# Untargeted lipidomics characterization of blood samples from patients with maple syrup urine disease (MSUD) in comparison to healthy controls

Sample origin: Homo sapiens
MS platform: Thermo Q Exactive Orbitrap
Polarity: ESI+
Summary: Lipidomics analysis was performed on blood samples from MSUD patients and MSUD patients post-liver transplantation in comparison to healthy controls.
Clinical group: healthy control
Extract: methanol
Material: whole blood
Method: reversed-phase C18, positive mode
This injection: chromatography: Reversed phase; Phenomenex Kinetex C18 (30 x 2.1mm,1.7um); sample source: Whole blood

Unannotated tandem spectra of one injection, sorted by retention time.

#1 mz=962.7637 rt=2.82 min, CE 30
strong (>30%): 95.087 173.115 184.075 207.154 261.131 267.108 278.799 383.262

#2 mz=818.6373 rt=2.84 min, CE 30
strong (>30%): 184.074
medium (5-30%): 86.097

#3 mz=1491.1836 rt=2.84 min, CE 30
strong (>30%): 184.074
weak (<5%): 125.000

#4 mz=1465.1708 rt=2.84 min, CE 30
strong (>30%): 184.074
medium (5-30%): 185.077
weak (<5%): 104.108 152.051 416.508 432.208 767.209 973.102

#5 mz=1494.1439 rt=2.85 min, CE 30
strong (>30%): 184.074
weak (<5%): 125.000

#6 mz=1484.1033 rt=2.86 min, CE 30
strong (>30%): 184.074
medium (5-30%): 125.000
weak (<5%): 760.584

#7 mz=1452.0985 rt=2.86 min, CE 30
strong (>30%): 184.074
medium (5-30%): 125.000
weak (<5%): 734.565 760.579

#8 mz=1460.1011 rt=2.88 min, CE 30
strong (>30%): 184.073
medium (5-30%): 127.871 284.025 509.215 664.053 671.933 1219.914 1304.448

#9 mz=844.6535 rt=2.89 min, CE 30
strong (>30%): 184.074
weak (<5%): 86.097

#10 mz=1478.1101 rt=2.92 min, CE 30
strong (>30%): 184.073
medium (5-30%): 216.033 1457.257
weak (<5%): 244.757 268.823 316.356 391.307 458.492 552.309 651.979

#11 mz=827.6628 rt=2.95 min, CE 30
strong (>30%): 184.074
medium (5-30%): 86.097 125.000 162.956
weak (<5%): 249.275 330.201 709.018

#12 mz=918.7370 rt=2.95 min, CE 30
strong (>30%): 81.071 99.081 107.086 133.101 179.144 179.789 236.237 264.268 277.215 293.213 375.415 589.480 615.361
medium (5-30%): 132.939

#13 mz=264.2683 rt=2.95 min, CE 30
strong (>30%): 120.020 264.268
medium (5-30%): 71.005 83.008 162.067 179.076 230.916

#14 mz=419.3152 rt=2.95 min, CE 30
strong (>30%): 57.071 71.087 85.102 149.024
medium (5-30%): 57.073 174.177 183.922 341.784

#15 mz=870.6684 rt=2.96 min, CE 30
strong (>30%): 184.074
medium (5-30%): 86.097 209.246 270.752 504.342 633.340

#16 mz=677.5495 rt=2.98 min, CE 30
strong (>30%): 383.331
medium (5-30%): 81.071

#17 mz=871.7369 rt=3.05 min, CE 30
strong (>30%): 184.074
medium (5-30%): 86.097

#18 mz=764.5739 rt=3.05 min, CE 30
strong (>30%): 102.128 184.073
medium (5-30%): 106.036 108.033 124.847 139.883 185.077 317.234 457.181 467.481 484.573 525.446 590.611 752.862

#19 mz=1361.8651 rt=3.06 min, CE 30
strong (>30%): 996.726 1158.784 1361.856
medium (5-30%): 96.905 152.872 190.997 250.314 600.619

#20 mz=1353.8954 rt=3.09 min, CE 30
strong (>30%): 264.269 278.285
medium (5-30%): 117.022 126.055 138.055 184.074 186.076 195.836 204.087 252.267 628.639 646.647 766.297 1213.902

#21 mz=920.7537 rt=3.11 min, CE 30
strong (>30%): 81.071 83.086 93.071 95.086 97.102 121.102 135.116 273.185 577.517
medium (5-30%): 71.086 79.055 88.113 111.117 112.120 886.115

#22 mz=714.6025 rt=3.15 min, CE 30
strong (>30%): 91.549 91.555 369.352
medium (5-30%): 55.601 64.525 65.302 65.772 75.329 83.682 89.445 95.086 115.890 170.359 295.585

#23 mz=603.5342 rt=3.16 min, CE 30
strong (>30%): 57.071 67.055 69.071 83.086 83.978 87.069 95.086 97.102 109.102 135.117 236.237 243.889 262.252 263.257 264.268 302.773 484.950 603.528

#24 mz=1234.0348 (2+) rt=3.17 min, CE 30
strong (>30%): 184.074 654.616 778.610
medium (5-30%): 418.534 440.412 575.833 614.634 655.632 673.542 779.615 826.688 837.689 961.651 1518.093 1805.466 2059.067
weak (<5%): 170.498 191.950 198.089 505.742

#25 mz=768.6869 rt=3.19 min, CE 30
strong (>30%): 88.113
weak (<5%): 109.102 184.073

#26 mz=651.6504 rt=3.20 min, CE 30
strong (>30%): 59.061
medium (5-30%): 264.270 265.272 265.333 602.645
weak (<5%): 51.971 65.930

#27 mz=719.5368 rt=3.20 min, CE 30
strong (>30%): 86.091 140.840 147.092 171.122 184.073 412.306 698.712 719.543

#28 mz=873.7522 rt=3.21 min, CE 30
strong (>30%): 184.073
medium (5-30%): 72.066 84.049 186.075 203.150 765.713

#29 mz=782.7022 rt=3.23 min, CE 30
strong (>30%): 102.128
medium (5-30%): 184.074
weak (<5%): 60.082

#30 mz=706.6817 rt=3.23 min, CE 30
strong (>30%): 59.061
medium (5-30%): 91.551
weak (<5%): 91.557 184.073

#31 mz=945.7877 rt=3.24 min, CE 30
strong (>30%): 71.905 184.072 261.210 273.918 328.919 745.233 811.507

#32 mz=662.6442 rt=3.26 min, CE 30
strong (>30%): 264.269 278.284
medium (5-30%): 82.066 250.252 252.268 262.254 264.242 266.284 282.279 296.294
weak (<5%): 67.055 81.071 107.086 121.101 175.100 226.822 392.296 435.421 538.198 539.738 558.994 617.099

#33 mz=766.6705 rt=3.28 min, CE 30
strong (>30%): 88.113

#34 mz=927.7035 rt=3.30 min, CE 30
strong (>30%): 92.129 184.074 241.914 465.355 520.773 602.783 927.708

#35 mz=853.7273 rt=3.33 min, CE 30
strong (>30%): 67.055 71.086 79.055 81.071 83.086 95.086 109.102 123.118 155.848 184.074 261.220 541.465 597.486 853.721

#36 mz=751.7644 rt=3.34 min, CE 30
strong (>30%): 88.113
medium (5-30%): 89.116
weak (<5%): 102.128

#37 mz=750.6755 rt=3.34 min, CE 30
strong (>30%): 88.113

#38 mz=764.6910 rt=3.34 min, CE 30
strong (>30%): 102.128
weak (<5%): 60.082

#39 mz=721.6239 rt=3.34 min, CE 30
strong (>30%): 59.061

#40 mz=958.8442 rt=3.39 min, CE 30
strong (>30%): 88.113

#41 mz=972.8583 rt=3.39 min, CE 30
strong (>30%): 102.128

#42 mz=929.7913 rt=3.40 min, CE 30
strong (>30%): 184.073
medium (5-30%): 88.979 254.975 268.075 339.007 536.093 646.838 874.719

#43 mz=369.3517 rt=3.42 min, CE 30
strong (>30%): 81.071 95.086 109.102 135.117 147.117 161.133 369.351
medium (5-30%): 69.071 71.087 83.086 97.102 107.086 119.086 121.102 123.117 133.102 149.133 175.148 189.164 203.180 215.180 243.212

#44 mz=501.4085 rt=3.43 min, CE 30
strong (>30%): 88.113 102.128
medium (5-30%): 83.246 84.303 91.551 91.556 240.688 273.688 482.587
weak (<5%): 53.529

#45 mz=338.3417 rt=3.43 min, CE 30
strong (>30%): 57.071 69.071 71.086 81.071 83.086 97.102 135.117 321.315 338.341
medium (5-30%): 59.973 70.050 92.993 111.118

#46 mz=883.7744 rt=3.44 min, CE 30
strong (>30%): 91.550 91.556
medium (5-30%): 62.456 68.134 68.235 101.799 106.078 198.758 220.417 364.367

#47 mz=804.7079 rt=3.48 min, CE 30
strong (>30%): 57.071 62.040 67.055 71.087 81.071 83.086 95.086 109.102 135.117 139.844 148.160 184.073 211.072 249.269 351.670 522.525 533.459
medium (5-30%): 74.907

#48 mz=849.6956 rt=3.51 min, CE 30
strong (>30%): 500.778 750.414 849.690
medium (5-30%): 97.871 120.996

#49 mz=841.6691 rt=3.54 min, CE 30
strong (>30%): 184.074 406.349
medium (5-30%): 62.908 152.165

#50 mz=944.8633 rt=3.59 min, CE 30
strong (>30%): 88.113

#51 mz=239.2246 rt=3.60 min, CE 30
strong (>30%): 102.128
weak (<5%): 89.060

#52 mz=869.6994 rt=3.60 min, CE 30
strong (>30%): 75.958 88.038 95.954 108.130

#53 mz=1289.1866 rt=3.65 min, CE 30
strong (>30%): 96.994 142.871 196.942 227.764 255.217 258.849 296.987 363.875 369.351 383.903 443.455 447.993

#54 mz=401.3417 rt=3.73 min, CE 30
strong (>30%): 401.340
medium (5-30%): 51.912 121.103 296.047

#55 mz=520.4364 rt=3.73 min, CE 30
strong (>30%): 102.129
medium (5-30%): 88.113 130.159 459.733

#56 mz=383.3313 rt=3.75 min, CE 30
strong (>30%): 383.330
medium (5-30%): 50.074 66.903 81.071 95.087 136.940 212.923 256.940 350.293

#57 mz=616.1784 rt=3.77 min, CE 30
strong (>30%): 54.022 73.058 111.028 136.822 153.940 406.953 509.189 557.160 616.178

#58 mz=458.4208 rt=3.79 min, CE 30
strong (>30%): 88.113
medium (5-30%): 59.061 108.957 384.929

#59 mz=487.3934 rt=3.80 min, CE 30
strong (>30%): 88.113 102.128
medium (5-30%): 60.081 481.404

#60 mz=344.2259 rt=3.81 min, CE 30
strong (>30%): 284.295
weak (<5%): 88.076 241.236

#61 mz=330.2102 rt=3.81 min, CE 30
strong (>30%): 53.047 66.243 68.144 71.647 76.581 90.302 91.498 91.552 112.392 117.759 248.422 319.870
medium (5-30%): 57.157

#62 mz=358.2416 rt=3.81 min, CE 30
strong (>30%): 67.030 69.887 88.113 151.047 210.162 220.809 231.921 242.156

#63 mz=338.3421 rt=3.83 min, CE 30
strong (>30%): 57.071 69.071 71.087 83.086 95.086 97.066 97.102 111.081 114.092 256.263 338.341
medium (5-30%): 52.982 55.055 81.071 100.077 137.982
